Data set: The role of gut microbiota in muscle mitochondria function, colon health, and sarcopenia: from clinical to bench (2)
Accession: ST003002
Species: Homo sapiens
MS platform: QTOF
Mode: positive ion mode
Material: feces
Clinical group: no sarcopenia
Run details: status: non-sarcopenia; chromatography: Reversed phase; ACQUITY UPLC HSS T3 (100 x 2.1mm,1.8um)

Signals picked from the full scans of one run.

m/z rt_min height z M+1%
360.954 0.68 4.7e3 1 13
369.126 0.68 1.9e3 1 22
616.916 0.68 1.4e3 1 32
278.952 0.69 1.5e4 1 14
467.103 0.69 2.5e3 1 27
458.931 0.69 2.4e3 1 21
136.940 0.70 2.6e4 1 2
376.929 0.70 1.8e4 1 14
332.894 0.70 6.5e3 - -
316.920 0.70 6.4e3 - -
234.917 0.70 5.8e3 - -
218.943 0.70 3.9e3 - -
474.905 0.70 2.6e3 - -
556.907 0.70 2.5e3 1 19
414.896 0.70 2.4e3 - -
300.946 0.70 2.2e3 - -
512.873 0.70 1.6e3 - -
334.892 0.70 1.5e3 - -
496.899 0.70 1.5e3 - -
572.881 0.70 1.5e3 - -
227.116 0.73 2.8e4 1 6
168.042 0.73 5.1e3 - -
325.093 0.73 4.8e3 - -
223.025 0.73 2.8e3 - -
309.119 0.73 1.5e3 - -
296.066 0.73 1.2e4 - -
212.850 0.73 1.8e3 - -
243.110 0.73 1.5e3 - -
189.160 0.74 9.9e4 1 6
146.165 0.74 5.8e3 - -
84.081 0.74 3.9e3 - -
130.087 0.74 2.4e3 - -
165.131 0.75 7.3e3 - -
200.068 0.76 7.3e3 - -
188.175 0.76 4.1e3 - -
203.087 0.77 1.9e4 1 5
376.928 0.78 2.4e3 - -
278.952 0.78 1.7e3 1 18
136.940 0.78 5.0e3 - -
332.894 0.78 1.6e3 - -
234.917 0.78 1.4e3 - -
104.108 0.81 1.4e5 1 3
170.058 0.81 7.8e4 1 4
235.202 0.81 2.5e4 1 8
301.153 0.81 1.7e4 1 8
192.053 0.81 2.5e3 - -
198.089 0.81 1.5e3 - -
176.011 0.82 1.4e4 - -
307.106 0.82 1.3e4 - -
182.058 0.82 1.1e4 - -
116.107 0.82 3.9e3 - -
146.154 0.82 3.7e3 - -
247.202 0.82 3.0e3 - -
285.179 0.82 2.5e3 - -
176.080 0.82 1.8e3 - -
166.084 0.82 1.5e3 - -
94.065 0.83 2.5e4 - -
291.228 0.83 1.7e4 1 10
179.147 0.83 7.2e3 1 7
188.176 0.83 6.2e3 - -
297.181 0.83 5.1e3 1 15
131.118 0.83 5.0e3 - -
287.244 0.83 4.1e3 - -
303.227 0.83 3.7e3 - -
246.181 0.83 3.1e3 - -
114.092 0.83 2.6e3 - -
160.134 0.83 3.4e5 1 6
132.103 0.83 8.9e4 1 3
138.056 0.83 8.0e4 1 5
154.098 0.83 3.9e4 1 5
145.134 0.83 3.8e4 1 6
165.132 0.83 3.4e4 1 4
146.118 0.83 2.5e4 1 6
144.102 0.83 2.0e4 1 6
118.086 0.83 8.6e3 - -
101.060 0.83 8.0e3 - -
100.076 0.83 4.2e3 - -
162.112 0.83 1.9e3 - -
230.187 0.84 6.9e4 1 7
128.107 0.84 6.4e3 1 7
176.128 0.84 4.7e3 - -
305.161 0.84 1.9e3 - -
168.114 0.85 8.2e4 1 5
229.155 0.85 1.7e3 - -
241.154 0.85 1.6e3 - -
189.160 0.86 2.4e3 - -
146.165 0.88 4.9e4 1 5
129.139 0.88 6.4e3 - -
84.081 0.88 2.8e3 - -
176.011 0.88 1.7e3 - -
206.069 0.88 1.6e3 - -
190.096 0.88 1.5e3 - -
239.026 0.88 9.9e4 1 12
161.012 0.88 2.5e4 1 12
381.037 0.88 1.0e4 1 30
90.007 0.88 1.0e4 - -
129.013 0.88 9.0e3 - -
303.023 0.88 3.2e3 1 31
245.233 0.88 2.5e3 - -
129.514 0.88 2.1e3 - -
82.997 0.88 1.9e3 - -
90.507 0.88 1.6e3 - -
82.495 0.89 4.9e3 - -
121.502 0.89 3.7e3 - -
397.014 0.89 2.8e3 1 24
91.005 0.89 2.5e3 - -
130.012 0.89 2.5e3 - -
319.001 0.89 2.4e3 1 23
243.017 0.89 1.4e3 - -
188.176 0.90 7.0e4 1 6
112.087 0.90 6.7e4 1 4
86.097 0.90 5.4e4 1 4
255.004 0.90 4.0e4 1 4
95.061 0.90 3.7e4 1 4
176.990 0.90 2.8e4 - -
83.061 0.90 5.0e3 - -
156.150 0.90 4.5e3 - -
103.123 0.90 4.5e3 - -
126.103 0.90 4.4e3 - -
131.129 0.90 2.6e3 - -
109.076 0.90 2.1e3 - -
228.028 0.90 1.8e3 - -
171.149 0.91 4.6e3 1 9
258.993 0.91 1.6e3 - -
287.244 0.92 3.4e4 1 10
202.192 0.92 2.9e4 1 7
101.004 0.93 3.6e3 - -
137.002 0.94 3.0e3 - -
90.483 0.94 2.7e3 - -
340.186 0.94 2.5e3 1 20
72.081 0.95 6.4e4 1 4
246.181 0.95 1.6e4 1 10
146.118 0.95 1.1e4 1 7
165.131 0.95 5.1e3 - -
131.118 0.96 4.0e4 1 5
114.092 0.96 2.0e4 1 5
118.086 0.96 1.4e4 1 5
100.076 0.96 9.3e3 1 4
132.102 0.96 5.1e3 - -
216.207 0.96 2.9e3 - -
206.165 0.96 1.7e3 - -
101.060 0.97 1.1e4 1 4
97.995 0.97 7.4e3 - -
58.988 0.97 2.4e3 - -
81.017 0.98 9.8e3 1 3
80.025 0.98 5.0e3 - -
63.999 0.98 2.6e3 - -
192.962 0.98 2.5e3 - -
154.098 0.99 3.2e5 1 5
160.134 0.99 2.2e5 1 5
95.061 0.99 6.7e4 1 4
251.975 0.99 5.5e3 1 7
136.087 0.99 5.3e3 1 12
176.079 0.99 2.6e3 - -
68.050 0.99 1.5e3 - -
265.112 1.00 1.4e3 - -
79.022 1.01 3.7e5 - -
146.154 1.01 5.1e3 1 9
179.147 1.02 1.4e4 1 7
86.097 1.03 3.1e4 1 4
149.108 1.03 2.0e3 - -
109.076 1.03 1.6e3 - -
145.134 1.03 2.1e5 1 4
167.116 1.03 2.2e3 - -
128.107 1.04 3.4e4 1 5
176.165 1.04 1.7e3 - -
137.107 1.05 1.6e3 - -
260.197 1.07 2.4e3 - -
190.095 1.08 2.7e3 - -
189.124 1.10 3.1e3 - -
230.187 1.11 1.5e5 1 7
100.076 1.11 2.8e3 - -
150.058 1.12 3.7e3 - -
133.031 1.12 1.5e3 - -
137.046 1.13 2.8e4 - -
124.040 1.13 1.1e4 - -
182.081 1.13 5.7e3 1 10
241.155 1.13 3.7e3 - -
136.062 1.13 3.5e3 - -
219.134 1.13 3.0e3 1 13
180.102 1.13 2.7e3 1 13
116.071 1.13 2.1e3 - -
215.139 1.13 1.6e3 - -
245.186 1.13 1.5e3 - -
204.134 1.13 1.5e3 - -
68.050 1.13 1.5e3 - -
168.114 1.13 3.5e5 1 6
95.061 1.13 5.0e4 - -
145.134 1.13 4.0e4 1 5
112.087 1.13 3.0e4 - -
128.107 1.13 7.3e3 - -
150.103 1.13 4.4e3 1 9
136.076 1.13 3.0e3 - -
165.055 1.13 2.4e3 - -
288.201 1.13 2.1e3 - -
254.088 1.13 2.1e3 - -
182.129 1.13 1.8e3 - -
233.150 1.14 3.1e3 - -
258.181 1.14 2.1e3 - -
162.059 1.14 2.0e3 - -
84.081 1.14 1.7e3 - -
158.118 1.16 1.4e3 - -
97.045 1.17 3.0e3 - -
247.129 1.17 2.3e3 - -
153.035 1.18 1.9e4 1 7
125.040 1.18 6.6e3 1 6
170.061 1.18 2.5e3 - -
159.150 1.19 4.6e5 1 7
142.123 1.19 2.9e4 1 6
103.123 1.19 3.0e3 - -
181.131 1.19 1.9e3 - -
69.070 1.19 1.6e3 - -
86.097 1.20 1.3e5 1 3
132.102 1.20 6.0e4 1 4
230.070 1.20 2.2e3 - -
229.155 1.22 8.3e3 1 9
166.073 1.24 4.1e3 1 8
216.159 1.24 1.5e3 - -
217.155 1.26 1.5e3 - -
165.131 1.27 3.6e3 - -
251.175 1.27 1.5e3 - -
427.229 1.28 5.1e3 1 19
189.044 1.28 4.9e3 1 7
291.070 1.28 2.9e3 - -
137.046 1.29 2.3e4 - -
121.064 1.29 5.7e3 1 10
269.088 1.29 2.1e3 - -
307.044 1.29 2.0e3 - -
173.078 1.30 1.6e3 - -
203.139 1.32 5.2e3 1 11
152.057 1.32 2.5e3 - -
284.098 1.32 1.8e3 - -
100.076 1.32 1.7e3 - -
244.202 1.32 9.4e4 1 8
142.123 1.37 1.5e4 1 9
187.155 1.37 2.3e3 - -
72.081 1.38 7.7e3 1 6
294.218 1.39 4.2e4 1 11
123.055 1.41 1.6e4 1 6
151.062 1.41 1.7e3 - -
217.155 1.42 6.5e3 1 10
259.202 1.43 1.4e3 - -
434.189 1.47 8.2e4 1 12
182.130 1.48 2.2e5 1 6
95.061 1.48 2.1e4 1 5
112.087 1.48 1.5e4 1 4
164.118 1.48 1.7e3 - -
190.945 1.54 2.1e3 - -
82.998 1.56 1.4e3 - -
245.161 1.59 1.5e3 - -
101.950 1.62 2.2e3 - -
180.102 1.62 1.7e3 - -
98.976 1.63 5.4e4 - -
173.961 1.63 1.1e4 - -
158.997 1.63 3.7e3 - -
172.977 1.63 2.1e3 - -
72.938 1.64 3.6e3 - -
114.948 1.66 7.9e3 - -
140.002 1.66 6.4e3 - -
124.024 1.66 2.7e3 - -
214.987 1.68 2.9e3 1 11
150.055 1.68 2.5e3 - -
131.950 1.68 1.5e3 - -
324.228 1.70 3.6e3 1 19
268.104 1.71 1.0e5 1 7
136.062 1.71 1.5e4 1 5
203.139 1.71 8.4e3 1 10
233.150 1.73 7.2e3 - -
219.134 1.73 6.0e3 1 11
157.018 1.74 3.6e3 - -
203.059 1.74 1.9e3 - -
232.003 1.75 1.6e3 - -
155.975 1.76 5.4e3 - -
131.118 1.77 4.2e3 1 6
195.110 1.77 4.0e3 1 9
114.091 1.77 2.7e3 - -
173.166 1.78 2.3e5 1 5
86.097 1.78 1.7e4 - -
246.145 1.78 2.8e3 1 13
345.286 1.78 1.4e3 - -
156.139 1.79 6.9e3 1 11
103.123 1.79 1.6e3 - -
252.109 1.80 1.5e3 1 20
149.060 1.80 1.4e3 - -
120.081 1.81 1.2e5 1 5
166.087 1.81 9.7e4 1 6
103.055 1.81 9.1e3 1 8
131.049 1.81 3.6e3 - -
264.054 1.81 3.1e3 - -
77.039 1.81 3.0e3 - -
253.155 1.81 2.6e3 - -
107.049 1.81 2.2e3 - -
260.160 1.81 7.1e3 1 11
291.134 1.83 1.6e3 - -
188.128 1.85 1.8e3 - -
189.124 1.86 6.3e3 1 10
461.275 1.86 2.2e3 1 29
233.150 1.87 1.3e4 1 9
132.102 1.87 5.9e3 1 6
203.139 1.88 1.9e4 1 9
261.145 1.88 1.9e3 1 16
243.134 1.88 1.7e3 - -
168.077 1.91 2.6e3 - -
126.066 1.91 2.5e3 - -
281.149 1.91 2.4e3 1 19
249.127 1.91 1.6e3 - -
258.218 1.91 4.9e3 1 12
254.110 1.91 2.2e3 - -
100.077 1.96 1.3e6 1 3
122.058 1.96 5.9e4 1 3
198.044 1.96 3.6e4 1 5
297.113 1.96 2.8e4 1 9
396.180 1.96 8.4e3 1 13
273.030 1.96 7.7e3 1 10
399.155 1.96 5.3e3 1 16
300.087 1.96 5.0e3 - -
119.050 1.96 4.9e3 - -
214.016 1.96 4.3e3 1 10
372.097 1.96 4.2e3 1 17
312.077 1.96 3.6e3 - -
168.583 1.96 3.5e3 - -
138.023 1.96 2.9e3 - -
313.084 1.96 2.5e3 1 18
182.066 1.96 2.5e3 - -
380.203 1.96 2.2e3 1 32
372.136 1.96 2.0e3 - -
280.047 1.96 1.6e3 - -
199.144 1.96 8.0e3 1 10
281.135 1.96 6.4e3 1 20
82.066 1.96 4.5e3 - -
201.018 1.96 2.5e3 - -
213.008 1.96 2.5e3 - -
69.516 1.97 2.5e3 - -
231.170 2.01 1.4e4 1 12
217.105 2.02 9.4e3 1 7
195.123 2.02 4.8e3 - -
182.079 2.02 3.7e3 - -
261.144 2.03 4.0e3 1 16
160.097 2.03 2.9e3 - -
223.107 2.03 1.5e3 - -
243.134 2.04 2.6e3 - -
220.118 2.06 2.2e4 1 7
242.100 2.06 9.7e3 1 8
196.144 2.07 1.9e3 - -
79.021 2.10 6.7e3 - -
227.139 2.10 2.0e3 - -
334.187 2.15 5.7e3 1 18
231.171 2.17 6.7e4 1 7
253.152 2.17 3.1e3 1 12
223.107 2.17 1.7e3 - -
173.165 2.18 4.2e4 1 7
156.139 2.18 6.0e3 1 8
72.081 2.18 4.9e3 - -
352.223 2.18 1.9e3 1 30
196.145 2.21 4.3e4 1 7
95.061 2.21 3.3e3 - -
112.087 2.21 2.7e3 - -
111.044 2.21 1.7e3 - -
255.133 2.22 1.5e3 - -
229.155 2.23 4.2e3 - -
237.124 2.23 2.8e3 1 12
267.134 2.24 1.8e3 1 20
295.165 2.24 1.4e3 - -
211.108 2.25 2.7e3 1 11
131.118 2.25 2.3e3 - -
114.091 2.25 1.5e3 - -
185.129 2.26 2.0e3 - -
282.120 2.26 2.3e3 1 17
230.043 2.26 1.5e3 - -
162.055 2.27 3.8e3 - -
208.060 2.27 2.5e3 - -
187.145 2.28 6.7e4 1 7
209.126 2.28 1.7e4 - -
145.134 2.28 1.1e4 1 7
86.097 2.28 5.6e3 - -
128.107 2.28 3.8e3 - -
275.109 2.31 1.8e3 - -
105.070 2.31 6.2e3 1 11
122.096 2.31 2.1e3 - -
368.167 2.34 1.6e3 1 17
210.129 2.35 7.3e3 1 13
192.096 2.35 6.9e3 - -
193.102 2.35 3.4e3 1 11
218.139 2.35 2.8e3 - -
295.165 2.35 2.7e3 1 16
188.070 2.38 1.1e4 1 10
205.097 2.38 6.3e3 1 12
261.131 2.39 5.6e4 1 6
239.149 2.39 3.4e4 1 7
277.105 2.39 3.6e3 1 12
256.175 2.39 3.3e3 - -
146.118 2.39 1.7e3 - -
231.171 2.40 2.5e4 1 9
72.081 2.40 3.1e3 - -
253.152 2.40 1.4e3 - -
200.047 2.43 1.3e4 1 8
154.042 2.43 8.5e3 1 6
126.066 2.46 4.5e3 - -
182.093 2.46 3.8e3 - -
268.127 2.46 2.1e3 - -
